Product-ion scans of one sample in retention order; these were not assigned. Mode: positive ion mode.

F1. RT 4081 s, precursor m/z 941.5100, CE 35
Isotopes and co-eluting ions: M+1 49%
{"peaks": {"423.400": 0.56, "480.650": 0.37, "693.508": 0.35, "701.287": 0.39, "795.189": 0.85, "805.955": 1.00, "810.315": 0.39, "849.730": 0.48, "853.180": 0.35, "855.667": 0.48, "859.667": 0.37, "867.818": 0.46, "887.402": 0.33, "923.240": 0.84}}

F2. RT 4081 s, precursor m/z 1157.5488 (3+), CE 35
{"peaks": {"1904.631": 0.21, "1921.783": 0.12, "1938.205": 0.05, "1952.182": 0.05, "1963.948": 0.25, "1966.392": 0.08, "1976.124": 0.10, "1980.865": 0.74, "1982.268": 1.00, "1984.474": 0.05, "1992.139": 0.16, "1993.074": 0.08, "1994.695": 0.05, "1999.458": 0.05}}

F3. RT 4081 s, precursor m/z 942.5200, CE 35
{"peaks": {"556.475": 0.19, "704.359": 1.00, "717.106": 0.24, "730.331": 0.71, "780.604": 0.64, "811.385": 0.14, "839.920": 0.28, "862.507": 0.38}}

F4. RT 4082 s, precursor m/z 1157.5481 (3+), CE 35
{"peaks": {"1438.676": 0.09, "1495.993": 0.10, "1783.596": 0.13, "1886.790": 0.19, "1888.329": 0.29, "1939.806": 0.77, "1966.524": 0.94, "1971.853": 0.26, "1973.624": 0.19, "1975.243": 0.34, "1984.031": 0.73, "1986.145": 0.18, "1987.826": 1.00, "1990.794": 0.10}}

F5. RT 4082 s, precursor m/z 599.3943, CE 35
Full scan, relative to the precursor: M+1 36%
{"peaks": {"215.175": 0.04, "351.194": 0.06, "354.042": 0.07, "365.173": 0.09, "379.347": 0.06, "405.356": 0.28, "419.376": 0.07, "421.307": 0.04, "422.726": 0.04, "423.474": 0.58, "435.477": 0.04, "441.311": 0.21, "467.320": 0.05, "581.475": 1.00}}

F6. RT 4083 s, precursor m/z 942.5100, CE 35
{"peaks": {"309.990": 0.13, "491.318": 0.41, "692.741": 0.16, "731.646": 1.00, "732.747": 0.17, "780.493": 0.45, "803.355": 0.34, "822.575": 0.17, "854.450": 0.22, "869.502": 0.22, "878.586": 0.13, "898.065": 0.79, "924.588": 0.17}}

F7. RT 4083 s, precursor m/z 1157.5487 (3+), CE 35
{"peaks": {"1113.405": 0.09, "1119.248": 0.07, "1202.993": 0.06, "1438.716": 0.10, "1487.124": 0.09, "1496.195": 0.07, "1544.854": 0.09, "1861.366": 1.00, "1931.919": 0.08, "1970.205": 0.35, "1981.656": 0.63, "1986.398": 0.07, "1994.025": 0.12, "1995.709": 0.14}}

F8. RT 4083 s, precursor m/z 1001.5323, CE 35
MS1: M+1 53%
{"peaks": {"625.274": 0.16, "677.709": 0.24, "901.364": 1.00, "982.526": 0.18}}

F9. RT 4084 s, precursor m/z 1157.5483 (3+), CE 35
{"peaks": {"1119.725": 0.13, "1879.226": 0.14, "1880.638": 0.18, "1918.627": 0.54, "1921.780": 0.15, "1930.724": 0.21, "1943.938": 0.16, "1949.712": 0.82, "1953.354": 0.33, "1961.952": 0.13, "1966.810": 0.39, "1973.671": 0.86, "1978.858": 0.66, "1993.899": 1.00}}

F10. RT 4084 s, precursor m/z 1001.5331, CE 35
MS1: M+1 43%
{"peaks": {"339.220": 0.85, "427.256": 0.23, "642.911": 0.50, "692.561": 0.56, "713.049": 0.30, "870.787": 0.85, "926.760": 0.34, "983.585": 1.00}}

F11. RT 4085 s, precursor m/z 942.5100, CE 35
{"peaks": {"570.662": 0.30, "611.420": 0.16, "641.278": 0.14, "648.762": 0.28, "720.857": 0.27, "722.217": 0.27, "732.337": 0.14, "772.337": 0.38, "777.379": 0.96, "861.517": 0.10, "866.605": 0.30, "878.948": 0.36, "924.603": 1.00}}

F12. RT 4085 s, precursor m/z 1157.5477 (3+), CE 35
{"peaks": {"1495.965": 0.18, "1496.577": 0.14, "1802.820": 0.15, "1893.243": 0.29, "1920.320": 0.19, "1926.529": 0.29, "1945.405": 0.34, "1958.625": 0.13, "1960.853": 0.18, "1962.246": 0.32, "1966.531": 0.34, "1981.190": 0.31, "1996.689": 1.00, "1999.915": 0.45}}

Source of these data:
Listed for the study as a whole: food metagenome, blank sample
Instrument: LTQ-FT (Thermo Fisher Scientific)
This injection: organism: food metagenome; food: Natto
Project: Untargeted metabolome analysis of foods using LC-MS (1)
